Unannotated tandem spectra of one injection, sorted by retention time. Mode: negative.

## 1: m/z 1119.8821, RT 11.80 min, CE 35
186.170 6 / 271.848 5 / 330.747 5 / 536.555 6 / 613.533 6 / 618.885 7 / 698.708 6 / 830.352 5 / 941.780 100 / 1055.871 8

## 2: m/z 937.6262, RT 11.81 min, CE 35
145.041 3 / 159.890 3 / 172.191 3 / 345.356 4 / 402.742 3 / 430.263 4 / 440.287 4 / 760.523 8 / 876.590 7 / 892.621 100

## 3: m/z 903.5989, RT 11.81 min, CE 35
106.918 27 / 110.016 22 / 112.985 100 / 116.110 28 / 164.874 32 / 189.836 34 / 228.010 37 / 392.781 47

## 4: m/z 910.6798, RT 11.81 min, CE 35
122.092 78 / 146.813 61 / 191.769 71 / 258.987 76 / 299.752 93 / 403.791 91 / 501.849 86 / 532.947 89 / 700.742 100 / 819.618 88

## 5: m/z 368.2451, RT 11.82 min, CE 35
167.985 37 / 203.038 36 / 224.077 62 / 230.761 37 / 296.096 90 / 324.091 100 / 324.891 43

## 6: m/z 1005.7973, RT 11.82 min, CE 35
104.018 3 / 168.054 4 / 173.121 4 / 201.968 4 / 330.065 5 / 362.904 4 / 439.454 5 / 747.454 5 / 915.944 4 / 941.780 100

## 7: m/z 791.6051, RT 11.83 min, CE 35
146.945 13 / 199.224 14 / 384.805 16 / 483.264 15 / 597.646 17 / 627.516 34 / 646.293 18 / 655.550 100 / 745.398 18 / 745.602 77

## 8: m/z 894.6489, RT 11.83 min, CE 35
230.209 82 / 425.333 83 / 445.158 77 / 580.828 77 / 589.814 94 / 601.571 93 / 611.278 92 / 611.984 81 / 653.238 84 / 807.708 100

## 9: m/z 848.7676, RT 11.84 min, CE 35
102.056 11 / 122.071 10 / 122.869 10 / 236.208 15 / 259.109 14 / 625.526 19 / 628.520 33 / 670.568 75 / 802.663 100 / 831.754 17

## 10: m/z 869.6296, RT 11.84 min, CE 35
96.903 38 / 102.099 50 / 104.952 43 / 226.996 78 / 563.023 100

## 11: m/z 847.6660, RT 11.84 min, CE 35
171.862 14 / 201.862 14 / 235.162 14 / 254.884 14 / 475.868 18 / 489.210 18 / 547.779 16 / 627.517 47 / 669.565 100 / 801.662 82

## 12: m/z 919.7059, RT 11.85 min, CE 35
610.510 3 / 628.521 3 / 741.604 22 / 742.606 100 / 874.702 43

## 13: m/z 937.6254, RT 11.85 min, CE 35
104.879 3 / 122.052 5 / 126.987 4 / 142.001 4 / 231.183 5 / 235.904 5 / 602.196 5 / 759.523 6 / 760.523 10 / 892.622 100

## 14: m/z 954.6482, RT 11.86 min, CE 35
103.883 7 / 104.851 8 / 137.859 10 / 143.118 10 / 243.210 13 / 463.234 17 / 611.643 15 / 778.545 50 / 820.584 44 / 910.645 100

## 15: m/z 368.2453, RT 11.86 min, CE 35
64.002 30 / 72.050 36 / 85.968 32 / 122.135 34 / 159.840 33 / 199.044 42 / 224.076 63 / 296.096 61 / 324.092 100

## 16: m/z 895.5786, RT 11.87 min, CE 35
117.935 10 / 123.146 11 / 157.200 13 / 221.006 14 / 230.095 16 / 370.223 19 / 759.525 24 / 849.574 100

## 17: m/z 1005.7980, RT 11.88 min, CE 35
99.133 3 / 120.941 4 / 122.161 4 / 125.110 4 / 162.124 5 / 357.983 6 / 506.426 6 / 719.944 6 / 941.781 100

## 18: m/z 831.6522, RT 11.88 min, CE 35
90.053 37 / 93.122 35 / 101.110 36 / 106.982 34 / 140.123 45 / 388.457 64 / 692.286 69 / 741.604 100

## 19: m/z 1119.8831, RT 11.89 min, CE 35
300.368 8 / 321.687 8 / 331.860 7 / 354.658 7 / 367.013 7 / 442.458 8 / 589.093 8 / 632.579 9 / 838.422 9 / 941.781 100

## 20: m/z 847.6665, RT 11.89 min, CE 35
186.833 12 / 268.249 13 / 374.208 14 / 397.002 14 / 434.246 13 / 543.661 13 / 627.517 64 / 669.566 100 / 698.396 13 / 801.661 84

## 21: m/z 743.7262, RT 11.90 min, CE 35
140.963 16 / 145.065 16 / 153.045 18 / 197.240 16 / 199.169 21 / 255.232 23 / 293.281 18 / 302.119 21 / 320.003 21 / 743.726 100

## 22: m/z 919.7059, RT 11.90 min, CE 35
610.508 3 / 628.520 2 / 741.604 22 / 742.607 100 / 874.703 53

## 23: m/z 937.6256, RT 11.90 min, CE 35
179.070 4 / 223.803 4 / 237.932 4 / 357.861 4 / 507.468 5 / 632.263 5 / 760.523 8 / 802.572 5 / 892.622 100 / 892.713 7

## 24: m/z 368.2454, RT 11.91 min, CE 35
179.209 41 / 214.093 42 / 224.075 62 / 257.283 39 / 324.092 100 / 362.894 39

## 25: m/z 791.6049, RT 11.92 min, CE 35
212.925 38 / 283.984 31 / 481.286 31 / 563.771 34 / 627.517 80 / 655.549 100 / 658.248 34 / 701.551 39 / 745.601 54 / 782.215 34

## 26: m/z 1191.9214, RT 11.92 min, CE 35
195.765 14 / 411.662 17 / 413.845 18 / 443.472 15 / 577.227 19 / 592.191 17 / 600.627 18 / 627.517 19 / 1013.818 100 / 1055.867 65

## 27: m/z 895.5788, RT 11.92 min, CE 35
114.155 12 / 375.236 15 / 381.908 14 / 384.713 15 / 627.711 15 / 759.530 17 / 840.944 18 / 849.574 100

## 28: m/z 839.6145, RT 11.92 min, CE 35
161.096 29 / 243.736 35 / 375.718 36 / 385.902 41 / 555.363 37 / 560.258 38 / 632.894 38 / 701.558 88 / 703.560 100 / 793.609 94

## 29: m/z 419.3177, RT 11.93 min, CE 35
89.024 55 / 122.156 45 / 327.145 37 / 327.692 37 / 344.411 39 / 357.282 100 / 380.275 53 / 399.425 41

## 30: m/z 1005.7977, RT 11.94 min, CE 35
122.158 4 / 122.162 5 / 188.193 6 / 941.781 100

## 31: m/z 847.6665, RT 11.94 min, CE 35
156.011 12 / 197.876 12 / 280.998 12 / 329.797 12 / 338.740 13 / 545.350 13 / 627.518 48 / 669.566 100 / 741.600 22 / 801.662 65

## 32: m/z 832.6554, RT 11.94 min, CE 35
113.087 48 / 290.999 69 / 298.201 73 / 313.806 68 / 317.863 73 / 407.356 74 / 572.467 78 / 577.093 88 / 628.038 77 / 742.604 100

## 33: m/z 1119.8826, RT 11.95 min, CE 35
133.851 6 / 158.027 6 / 224.236 7 / 327.672 7 / 690.133 9 / 876.333 8 / 914.922 8 / 941.781 100 / 1028.235 7 / 1055.866 21

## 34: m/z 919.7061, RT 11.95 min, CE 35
610.511 2 / 741.604 20 / 742.607 100 / 874.703 53

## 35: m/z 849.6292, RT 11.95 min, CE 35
105.036 19 / 138.986 20 / 397.781 23 / 400.082 28 / 445.032 27 / 482.518 28 / 517.202 27 / 671.526 100 / 713.572 53 / 803.617 37

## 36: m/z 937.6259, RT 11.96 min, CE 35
451.355 5 / 516.007 5 / 549.714 5 / 613.045 6 / 654.844 5 / 744.493 6 / 760.527 16 / 876.593 6 / 892.622 100 / 912.334 6

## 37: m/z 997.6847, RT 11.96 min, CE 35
185.927 24 / 191.959 27 / 289.757 29 / 443.245 31 / 464.665 29 / 527.375 30 / 669.053 34 / 699.314 27 / 771.983 27 / 820.583 100

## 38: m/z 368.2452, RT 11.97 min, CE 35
66.955 46 / 99.892 51 / 122.950 49 / 127.882 58 / 133.082 50 / 224.075 63 / 235.853 53 / 324.091 100

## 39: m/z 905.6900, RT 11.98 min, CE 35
128.133 19 / 154.942 22 / 155.856 20 / 227.233 26 / 727.591 100 / 769.634 90 / 859.685 56

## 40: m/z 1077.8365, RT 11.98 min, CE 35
104.060 5 / 155.048 6 / 162.991 7 / 170.116 6 / 255.252 7 / 373.173 9 / 539.313 8 / 833.884 9 / 941.779 100 / 942.477 8

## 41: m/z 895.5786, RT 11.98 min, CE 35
191.207 12 / 271.826 13 / 271.981 14 / 317.040 12 / 321.105 12 / 356.387 14 / 414.830 13 / 462.163 14 / 553.505 14 / 849.572 100

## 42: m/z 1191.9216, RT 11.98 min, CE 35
122.136 39 / 236.747 32 / 297.867 34 / 300.225 31 / 309.916 33 / 407.687 37 / 449.500 32 / 518.026 38 / 1013.822 100 / 1055.865 85

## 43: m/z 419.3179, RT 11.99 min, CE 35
89.024 43 / 114.972 29 / 119.982 33 / 122.159 36 / 204.950 32 / 357.281 100 / 369.757 36 / 416.406 39

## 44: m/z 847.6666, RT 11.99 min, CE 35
126.094 8 / 127.087 10 / 213.853 10 / 459.052 14 / 627.517 67 / 661.434 12 / 669.565 100 / 712.067 13 / 741.602 21 / 801.662 83

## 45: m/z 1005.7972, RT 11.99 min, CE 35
197.882 5 / 354.254 5 / 369.315 8 / 478.052 7 / 525.184 5 / 581.172 7 / 814.203 6 / 882.830 6 / 941.780 100 / 971.858 6

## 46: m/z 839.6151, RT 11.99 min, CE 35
118.975 16 / 119.144 24 / 121.858 18 / 152.882 20 / 431.232 24 / 479.216 32 / 701.560 36 / 702.558 25 / 703.562 100 / 793.607 46

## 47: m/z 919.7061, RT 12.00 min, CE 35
610.509 3 / 741.604 21 / 742.606 100 / 874.702 40

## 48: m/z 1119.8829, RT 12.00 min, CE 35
121.987 8 / 155.042 8 / 197.117 7 / 321.287 7 / 440.991 7 / 519.454 8 / 607.066 8 / 723.425 9 / 925.696 8 / 941.780 100

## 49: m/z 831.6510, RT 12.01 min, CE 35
173.979 32 / 314.688 42 / 364.860 41 / 450.920 41 / 699.558 100

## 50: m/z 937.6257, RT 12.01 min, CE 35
99.119 3 / 103.954 3 / 122.043 4 / 160.936 3 / 230.969 4 / 533.792 6 / 628.546 5 / 760.524 10 / 876.590 6 / 892.622 100

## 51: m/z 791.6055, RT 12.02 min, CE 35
146.080 27 / 172.843 28 / 244.916 31 / 299.141 36 / 361.970 38 / 379.916 41 / 472.315 33 / 574.964 37 / 655.550 100 / 745.600 52

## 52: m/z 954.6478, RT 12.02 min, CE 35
175.134 17 / 183.107 20 / 188.207 18 / 257.248 26 / 640.935 20 / 778.536 43 / 787.580 23 / 820.582 31 / 910.644 100 / 938.038 24

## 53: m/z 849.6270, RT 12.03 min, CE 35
144.139 20 / 159.069 22 / 167.926 23 / 212.031 24 / 296.081 25 / 537.007 27 / 585.988 27 / 671.525 77 / 713.571 100 / 803.622 79

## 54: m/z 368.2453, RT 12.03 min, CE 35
79.989 58 / 224.076 86 / 297.154 52 / 324.092 100

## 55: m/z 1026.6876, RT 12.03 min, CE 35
107.899 16 / 109.009 17 / 114.027 16 / 118.157 20 / 132.014 21 / 148.928 19 / 196.807 24 / 296.166 26 / 320.991 31 / 980.684 100

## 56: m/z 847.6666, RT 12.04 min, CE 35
146.959 12 / 233.744 12 / 274.280 13 / 278.339 13 / 406.932 12 / 410.903 12 / 546.646 12 / 627.518 78 / 669.565 100 / 801.661 50

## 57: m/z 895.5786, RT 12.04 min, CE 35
112.125 13 / 112.129 13 / 115.089 13 / 184.185 20 / 264.890 18 / 313.062 18 / 339.355 18 / 350.972 19 / 512.068 24 / 849.576 100

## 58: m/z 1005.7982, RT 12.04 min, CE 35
107.889 3 / 220.066 6 / 371.814 5 / 451.131 6 / 756.895 6 / 836.357 6 / 903.801 6 / 916.809 7 / 941.780 100

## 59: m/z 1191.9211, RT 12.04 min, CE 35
205.916 13 / 223.999 16 / 264.121 17 / 376.186 16 / 759.525 17 / 997.787 37 / 1013.820 74 / 1055.868 100 / 1118.921 17

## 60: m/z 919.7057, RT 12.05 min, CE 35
610.509 3 / 628.520 2 / 741.604 23 / 742.606 100 / 874.702 33

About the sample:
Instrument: Obitrap ID-X Tribrid
Study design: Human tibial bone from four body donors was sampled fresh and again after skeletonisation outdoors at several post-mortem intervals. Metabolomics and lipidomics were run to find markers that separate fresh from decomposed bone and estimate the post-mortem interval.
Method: HILIC, negative ESI, metabolomics
Run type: pooled QC
Run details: material: Bone
Project: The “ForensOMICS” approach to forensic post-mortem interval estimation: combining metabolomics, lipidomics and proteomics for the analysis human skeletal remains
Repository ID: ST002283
